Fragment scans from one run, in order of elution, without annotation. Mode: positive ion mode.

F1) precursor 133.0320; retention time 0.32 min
ProductMz,Abund
61.0133,193
70.9967,157
72.0041,233
85.0112,68
87.0276,200
91.0557,1000
107.0492,452
117.0599,119
118.0672,48
119.0493,102
133.0311,84

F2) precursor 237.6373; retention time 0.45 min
ProductMz,Abund
70.0662,140
84.0441,169
84.0821,73
86.0982,141
110.0714,74
112.0873,263
115.0884,75
123.0442,1000
136.0772,80
157.1086,61
165.0534,219
181.0968,95
209.0920,124
222.1114,378

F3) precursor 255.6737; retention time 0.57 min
ProductMz,Abund
83.0619,28
84.0821,394
85.0867,29
86.0974,158
93.0458,29
95.0611,45
110.0717,1000
111.0749,95
124.9977,20
156.0770,646
157.0807,60
166.0613,44
178.1352,22
251.1501,23

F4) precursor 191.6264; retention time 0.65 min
ProductMz,Abund
83.0617,122
86.0974,58
93.0458,85
95.0619,47
110.0719,1000
111.0754,42
156.0772,207

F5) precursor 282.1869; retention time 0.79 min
ProductMz,Abund
72.0829,59
84.0822,325
86.0977,96
110.0714,76
120.0806,147
121.0280,72
129.1042,250
136.0744,61
138.0364,80
153.0539,1000
154.0587,80
167.0693,58
175.1211,209
176.1236,52

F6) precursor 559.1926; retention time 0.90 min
ProductMz,Abund
144.0809,21
146.0603,105
159.0919,34
188.0708,1000
189.0741,127
205.0973,286
206.1004,38

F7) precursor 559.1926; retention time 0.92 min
ProductMz,Abund
144.0810,22
146.0602,111
159.0919,35
188.0708,1000
189.0741,124
205.0972,271
206.1004,33

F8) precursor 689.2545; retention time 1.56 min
ProductMz,Abund
144.0806,962
145.0842,98
147.0432,76
171.0923,23
173.1068,20
188.0699,21
217.0970,1000
218.1004,123
219.1045,21
293.1018,21

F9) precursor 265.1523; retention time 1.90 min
ProductMz,Abund
89.0403,25
117.0338,203
123.0440,33
134.0356,23
145.0285,837
146.0324,71
149.0596,168
177.0546,1000
178.0589,84

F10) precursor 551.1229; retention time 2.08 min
ProductMz,Abund
135.0438,73
145.0276,64
163.0393,1000
164.0420,154
231.0143,47
249.0279,64
273.0282,87
374.0730,40
387.0588,50
393.0450,68
405.0707,51
411.0584,178
412.0681,36
429.0707,173

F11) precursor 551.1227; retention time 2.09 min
ProductMz,Abund
135.0426,59
145.0291,79
163.0388,1000
164.0418,103
231.0172,53
249.0271,55
273.0261,97
374.0779,54
387.0588,34
393.0506,61
405.0665,60
411.0604,141
429.0695,165
430.0710,39

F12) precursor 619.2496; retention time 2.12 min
ProductMz,Abund
163.0387,234
166.0864,116
265.1549,283
331.9511,99
393.9693,209
413.9776,119
415.9727,110
455.9870,210
475.9914,228
477.9876,343
529.3024,76
540.0057,1000
541.0081,75
558.0162,353

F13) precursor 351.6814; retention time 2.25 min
ProductMz,Abund
110.0715,43
117.0335,57
129.1021,23
135.0440,184
136.0755,135
145.0285,131
156.0758,69
163.0387,1000
164.0419,25

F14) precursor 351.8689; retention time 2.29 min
ProductMz,Abund
84.0822,35
117.0336,33
129.1017,59
130.0870,20
135.0434,189
136.0763,60
145.0281,148
163.0384,1000
164.0411,36
173.1270,21

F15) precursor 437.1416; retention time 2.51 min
ProductMz,Abund
107.0487,171
129.1015,127
136.0738,48
139.0380,1000
140.0416,67
149.0589,228
150.0622,43
169.0486,40
181.0508,34
191.0680,178
200.1379,41
257.0800,39
275.0890,285
276.0921,50

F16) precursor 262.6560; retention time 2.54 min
ProductMz,Abund
84.0818,78
89.0396,45
110.0706,35
112.1123,125
117.0337,138
120.0820,65
129.1005,29
129.1398,51
135.0433,426
136.0457,53
145.0271,177
163.0380,1000
164.0424,109
220.0945,184

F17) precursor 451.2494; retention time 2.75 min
ProductMz,Abund
72.0811,31
86.0965,93
110.0688,37
120.0796,76
129.1019,68
136.0737,1000
137.0773,90
189.1211,101
235.1401,340
236.1443,45
249.1559,120
263.1358,86
277.1503,38
283.0567,32

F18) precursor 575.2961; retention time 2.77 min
ProductMz,Abund
86.0963,60
129.0999,28
157.1319,277
163.0696,68
185.1258,196
201.1206,233
202.1234,28
229.1153,115
271.0563,1000
272.0598,80
300.1508,393
301.1539,58
316.1450,28
385.2390,36

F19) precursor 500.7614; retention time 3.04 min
ProductMz,Abund
86.0963,125
130.0630,136
132.0787,122
157.1309,282
158.0898,74
159.0891,1000
160.0919,116
170.0573,275
175.1160,135
177.0516,151
227.0779,77
229.0890,74
244.1034,84
400.1895,149

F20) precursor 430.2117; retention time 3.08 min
ProductMz,Abund
72.0810,136
110.0699,74
120.0787,128
128.1054,146
129.1009,83
132.0995,60
155.1153,92
156.0739,94
173.1257,1000
174.1287,110
183.1094,391
201.1200,356
231.1661,193
282.1760,86

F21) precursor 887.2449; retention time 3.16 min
ProductMz,Abund
271.0550,1000
272.0587,173
273.0606,21
433.1047,132
434.1083,31
725.1943,196
726.1979,83
887.2437,70

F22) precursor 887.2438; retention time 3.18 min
ProductMz,Abund
271.0549,1000
272.0584,172
273.0601,21
433.1049,130
434.1080,29
725.1938,193
726.1970,78
887.2429,67

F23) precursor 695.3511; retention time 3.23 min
ProductMz,Abund
221.1238,16
222.1080,331
223.1112,44
293.1801,184
294.1834,35
457.2245,36
458.2277,11
474.2497,15
513.2968,23
514.2997,10
531.3069,35
532.3102,12
678.3286,10
695.3509,1000

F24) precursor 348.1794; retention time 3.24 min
ProductMz,Abund
86.0962,33
112.1101,53
120.0780,27
123.0419,1000
124.0462,82
129.0992,24
129.1367,48
137.0566,42
165.0520,100
222.1079,625
223.1120,82
293.1804,195
294.1830,32

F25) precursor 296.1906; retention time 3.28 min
ProductMz,Abund
84.0805,152
86.0943,56
93.0674,23
103.0524,205
104.0566,22
120.0784,1000
121.0818,98
129.0999,593
130.1028,24
183.1098,29
200.1364,59
224.1726,35
270.1778,40

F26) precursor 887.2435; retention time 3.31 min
ProductMz,Abund
271.0548,1000
272.0583,184
273.0607,22
433.1046,159
434.1085,38
725.1940,178
726.1973,75
887.2433,82

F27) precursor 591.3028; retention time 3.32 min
ProductMz,Abund
86.0959,270
120.0788,201
129.0999,442
136.0733,1000
217.1140,181
239.1451,163
253.1611,231
262.1138,178
271.0537,241
408.7047,217
409.2059,130
476.2396,183
476.7431,134
518.3018,294

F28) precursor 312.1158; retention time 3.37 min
ProductMz,Abund
117.0312,253
134.0342,25
145.0250,990
146.0285,72
149.0562,222
150.0601,20
177.0507,1000
178.0546,87

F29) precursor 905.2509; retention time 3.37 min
ProductMz,Abund
121.0260,367
147.0407,721
148.0442,71
213.0865,37
271.0537,420
272.0573,71
275.0851,43
289.0640,1000
290.0675,169
293.0952,672
294.0987,108
313.0630,59
433.1025,92
725.1907,70

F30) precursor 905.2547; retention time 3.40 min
ProductMz,Abund
121.0260,239
147.0414,1000
148.0451,106
271.0546,489
272.0588,73
275.0864,577
276.0887,93
289.0650,578
290.0683,89
293.0961,549
294.0999,98
313.0668,43
433.1047,74
725.1930,84

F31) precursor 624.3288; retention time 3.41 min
ProductMz,Abund
393.9636,24
455.9783,21
475.9838,24
477.9802,44
539.9946,106
558.0059,40
622.0169,1000

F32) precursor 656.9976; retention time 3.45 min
ProductMz,Abund
129.0987,317
136.0737,113
201.0498,370
226.1142,100
323.0839,1000
324.0870,228
425.2044,91
458.1490,203
486.1450,297
486.2434,97
502.2397,115
635.8155,93
651.3230,114
656.9954,276

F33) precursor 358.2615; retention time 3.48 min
ProductMz,Abund
84.0793,48
86.0958,1000
87.0981,71
120.0775,58
129.1023,45
143.0904,53
145.0460,63
159.0628,49
199.1758,781
200.1761,61
202.1027,86
216.1189,134
227.1689,48
245.1798,161

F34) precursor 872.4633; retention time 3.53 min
ProductMz,Abund
129.0994,341
147.0729,91
185.1608,108
246.1381,81
456.2708,100
502.2852,83
570.3104,115
736.3827,84
766.3879,104
766.8917,72
799.4285,92
868.4794,187
869.4868,193
872.4633,1000

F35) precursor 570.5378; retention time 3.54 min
ProductMz,Abund
86.0955,89
102.0528,55
119.0477,68
120.0776,65
129.0997,126
130.0832,60
133.0574,86
136.0724,1000
137.0761,85
147.1094,66
156.0987,57
183.1082,218
201.1183,394
244.0867,52

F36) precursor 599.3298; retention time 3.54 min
ProductMz,Abund
86.0953,148
129.0989,151
136.0710,54
173.1244,571
174.1260,60
187.1032,1000
188.1067,105
201.1201,94
287.0922,111
372.1769,53
412.2836,67
469.1922,64
487.2005,53
585.2836,81

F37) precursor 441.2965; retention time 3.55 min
ProductMz,Abund
72.0806,45
86.0955,345
87.0987,22
116.0680,425
117.0718,30
129.0999,27
136.0730,33
185.1602,1000
186.1632,124
213.1545,551
214.1579,58
229.1488,256
230.1509,31
326.2342,22

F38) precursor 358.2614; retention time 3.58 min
ProductMz,Abund
86.0955,1000
87.0981,31
132.0979,29
199.1755,371
200.1773,38
227.1691,47
245.1797,163

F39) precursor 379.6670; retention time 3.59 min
ProductMz,Abund
84.0432,92
93.0430,79
102.0513,92
104.0513,202
110.0686,1000
120.0775,327
129.0983,192
146.0603,100
176.1136,167
202.1034,157
231.1188,276
247.1231,150
258.0896,134
275.1175,239

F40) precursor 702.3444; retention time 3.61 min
ProductMz,Abund
129.0995,518
130.0470,217
147.0725,429
183.1446,579
185.0509,217
202.0778,202
211.1380,200
230.0710,768
326.1637,1000
327.1215,333
502.2884,207
555.2268,186
587.8126,488
588.3140,344

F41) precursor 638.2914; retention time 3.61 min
ProductMz,Abund
129.0986,102
177.0505,123
222.1065,1000
223.1106,134
236.1229,108
293.1780,867
294.1808,198
396.2208,192
456.2380,990
457.2349,367
458.2321,78
474.2476,946
475.2513,291
638.2925,358

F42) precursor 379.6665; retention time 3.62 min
ProductMz,Abund
84.0430,98
102.0525,114
104.0507,131
110.0691,1000
111.0736,78
120.0780,223
129.0985,174
146.0603,100
167.0777,92
176.1142,217
231.1180,217
247.1222,75
258.0941,74
275.1187,174

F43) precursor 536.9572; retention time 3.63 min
ProductMz,Abund
86.0954,727
120.0782,959
129.0997,1000
136.0720,251
147.0723,276
169.1297,358
173.1242,233
175.0665,216
197.1218,271
201.1166,240
207.1074,452
226.1125,210
350.1263,250
437.1564,212

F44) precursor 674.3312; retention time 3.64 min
ProductMz,Abund
86.0949,246
129.0990,211
130.0467,506
136.0721,339
147.0728,1000
200.0975,800
230.0706,219
260.1521,354
263.1312,488
271.1691,432
299.1636,385
360.1821,990
361.1837,292
671.3544,222

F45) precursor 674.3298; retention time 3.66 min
ProductMz,Abund
86.0961,278
129.0983,271
130.0462,413
136.0722,617
141.0986,333
147.0729,742
169.0917,377
200.0973,608
260.1535,299
263.1320,402
271.1689,257
360.1822,1000
362.1604,243
433.1952,440

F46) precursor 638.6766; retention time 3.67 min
ProductMz,Abund
86.0954,388
120.0767,215
129.0985,1000
130.0457,174
136.0715,148
147.0718,310
157.1287,399
183.1450,147
185.1228,566
298.2047,185
326.1619,189
474.2450,187
491.2455,186
502.2805,142

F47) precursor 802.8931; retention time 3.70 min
ProductMz,Abund
86.0950,679
129.0996,502
187.1402,1000
215.1350,614
228.1286,353
230.0713,522
249.0656,466
325.2156,508
363.1072,603
414.1521,415
527.2346,422
545.2452,311
585.3624,296
802.8908,888

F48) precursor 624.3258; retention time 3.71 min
ProductMz,Abund
120.0782,31
129.1001,26
166.0825,51
185.1609,27
253.1130,45
326.1654,25
393.9613,24
455.9770,24
475.9832,28
477.9795,42
539.9947,122
558.0038,46
570.3123,25
622.0151,1000

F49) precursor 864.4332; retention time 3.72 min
ProductMz,Abund
185.1605,566
199.1028,213
213.1546,871
227.0970,417
326.1641,298
326.2362,256
556.3069,196
701.8165,1000
702.3187,776
702.8203,308
758.3573,320
758.8607,301
862.4378,182
864.4423,356

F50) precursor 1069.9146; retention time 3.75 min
ProductMz,Abund
110.0696,303
159.0892,203
349.1547,149
377.1488,420
448.1845,227
563.2095,592
564.2148,131
1050.9044,72
1051.1560,93
1051.4055,107
1065.4093,96
1065.6556,82
1065.9102,117
1069.9150,1000

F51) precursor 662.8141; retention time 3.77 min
ProductMz,Abund
70.0657,42
86.0956,37
120.0786,48
129.1003,90
173.1250,336
174.1280,43
201.1205,109
230.0720,47
263.1343,1000
264.1375,156
359.1143,60
430.1868,41
559.2247,34
602.2310,62

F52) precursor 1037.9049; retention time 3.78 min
ProductMz,Abund
110.0698,68
159.0889,120
221.0995,383
249.0938,584
250.0961,83
320.1298,222
435.1553,598
436.1581,137
1018.8958,71
1019.1464,97
1033.3977,93
1033.6482,87
1033.8989,78
1037.9044,1000

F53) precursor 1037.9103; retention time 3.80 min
ProductMz,Abund
110.0704,127
120.0795,127
130.0636,116
159.0900,199
175.1063,111
221.1004,640
249.0950,1000
250.0980,144
320.1326,360
435.1569,947
436.1600,210
1019.4098,92
1033.6498,122
1037.9103,826

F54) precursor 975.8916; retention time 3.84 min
ProductMz,Abund
120.0795,423
130.0651,242
136.0741,159
141.0645,640
159.0771,1000
175.1058,221
183.1481,371
187.0715,605
318.1425,174
929.1249,185
929.3770,282
929.6237,179
929.8741,222
975.8912,948

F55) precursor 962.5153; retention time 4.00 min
ProductMz,Abund
318.1077,208
401.1987,474
514.2277,237
532.2417,427
613.2969,341
631.3079,586
632.3093,182
714.3432,429
732.3550,385
813.4109,513
814.4164,219
831.4214,390
832.4225,179
962.5150,1000

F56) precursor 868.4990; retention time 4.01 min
ProductMz,Abund
866.4836,101
868.5002,1000

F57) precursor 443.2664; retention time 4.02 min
ProductMz,Abund
85.0291,54
129.0543,36
398.3388,1000
399.3420,311
400.3458,41

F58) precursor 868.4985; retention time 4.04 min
ProductMz,Abund
866.4819,10
868.4993,1000

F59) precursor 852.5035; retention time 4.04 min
ProductMz,Abund
850.4879,106
852.5049,1000

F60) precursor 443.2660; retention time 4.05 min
ProductMz,Abund
85.0296,35
129.0535,28
398.3383,1000
399.3418,298
400.3441,29

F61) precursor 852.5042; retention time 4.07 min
ProductMz,Abund
850.4881,12
852.5055,1000

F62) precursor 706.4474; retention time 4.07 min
ProductMz,Abund
263.1363,11
704.4305,7
706.4468,1000

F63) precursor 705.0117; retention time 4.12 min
ProductMz,Abund
70.0663,89
84.0813,122
86.0975,147
120.0802,287
129.1014,441
136.0751,578
199.1075,127
201.1181,92
227.1068,107
233.1618,82
235.1081,89
244.1298,141
263.1371,1000
264.1413,190

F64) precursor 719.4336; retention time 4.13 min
ProductMz,Abund
86.0969,583
129.1016,311
169.0963,375
187.1429,451
215.1372,237
245.1856,435
252.1330,1000
270.1422,615
383.2240,240
412.2919,226
514.3195,566
588.3368,316
588.8434,230
698.3748,223

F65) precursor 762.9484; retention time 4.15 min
ProductMz,Abund
86.0971,515
169.0962,381
173.1277,931
187.1434,477
201.1218,245
215.1370,310
245.1842,532
252.1327,1000
270.1425,895
514.3193,680
631.8544,313
632.3549,194
640.8588,228
641.3594,267

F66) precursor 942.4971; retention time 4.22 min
ProductMz,Abund
129.1018,23
218.1501,21
894.5187,81
895.5197,64
896.5255,22
938.5054,874
939.5094,1000
940.5119,391
942.4966,97

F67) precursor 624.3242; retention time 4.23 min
ProductMz,Abund
120.0804,31
129.1018,48
173.1277,78
201.1228,21
217.1318,31
218.1475,27
245.1270,51
344.1956,34
455.9849,20
475.9904,22
477.9871,43
540.0029,104
558.0127,39
622.0255,1000

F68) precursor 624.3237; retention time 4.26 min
ProductMz,Abund
129.1019,26
173.1275,35
245.1264,26
393.9682,25
413.9750,21
455.9852,25
475.9912,28
477.9864,49
540.0036,125
558.0139,44
622.0256,1000

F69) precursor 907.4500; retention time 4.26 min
ProductMz,Abund
530.2334,268
539.2343,291
574.7531,280
631.7767,578
632.2748,391
673.3852,1000
674.3876,327
697.2966,342
761.8161,523
762.3147,429
772.4545,541
818.3543,321
900.5081,528
901.5133,288

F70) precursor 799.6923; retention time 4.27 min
ProductMz,Abund
86.0975,256
129.1010,230
136.0745,160
183.1479,222
185.1644,965
199.1080,344
211.1414,263
213.1586,1000
227.1017,648
326.1690,349
326.2442,162
514.3702,279
718.3817,195
718.6337,215

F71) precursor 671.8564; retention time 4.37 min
ProductMz,Abund
84.0824,220
86.0977,212
120.0807,516
129.1020,997
136.0758,1000
201.1225,200
217.1333,492
218.1486,543
219.1500,289
245.1273,738
247.1417,272
344.1963,548
411.2487,194
491.2644,287

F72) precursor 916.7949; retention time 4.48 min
ProductMz,Abund
530.2302,313
574.7546,369
631.7781,641
632.2765,328
673.3851,1000
674.3870,390
697.2940,390
761.8161,625
762.3196,474
772.4542,607
773.4575,323
818.3594,395
900.5123,836
901.5126,422

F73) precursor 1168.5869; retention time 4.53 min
ProductMz,Abund
228.1333,603
487.3228,283
542.2544,428
655.3399,272
673.3856,955
674.3897,357
772.4536,560
900.5112,1000
901.5150,425
999.5792,778
1000.5826,380
1112.6652,399
1113.6685,273
1168.5859,930

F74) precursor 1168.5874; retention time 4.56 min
ProductMz,Abund
228.1346,812
260.1952,376
357.1761,347
487.3248,298
542.2555,663
673.3881,1000
674.3922,521
772.4608,528
900.5124,922
901.5143,636
999.5810,758
1000.5874,391
1112.6688,604
1168.5835,679

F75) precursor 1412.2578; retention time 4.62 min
ProductMz,Abund
116.0721,317
187.1453,236
217.1328,234
245.1308,448
360.1900,445
425.2383,330
683.2991,279
782.3668,683
783.3712,315
895.4476,744
896.4539,226
1042.5156,390
1299.6226,277
1412.2592,1000

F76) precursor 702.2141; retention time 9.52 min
ProductMz,Abund
223.0638,539
225.0413,262
285.0099,316
286.0103,153
299.0628,646
300.0625,225
355.0693,1000
356.0732,436
357.0670,232
359.0291,456
360.0300,160
371.1014,318
429.0870,255
430.0923,173

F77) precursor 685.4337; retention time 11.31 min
ProductMz,Abund
552.3320,21
685.4363,1000

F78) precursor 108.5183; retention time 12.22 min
ProductMz,Abund
57.9387,1000
88.0047,627
92.9495,219
97.0100,813
99.9484,611
101.9485,781
102.9565,425
106.0165,373

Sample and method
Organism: Solanum tuberosum
Acquired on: maXis
Preparation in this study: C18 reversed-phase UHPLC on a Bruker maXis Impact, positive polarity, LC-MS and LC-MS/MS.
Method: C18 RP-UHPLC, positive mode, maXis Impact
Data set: Food potato 2018
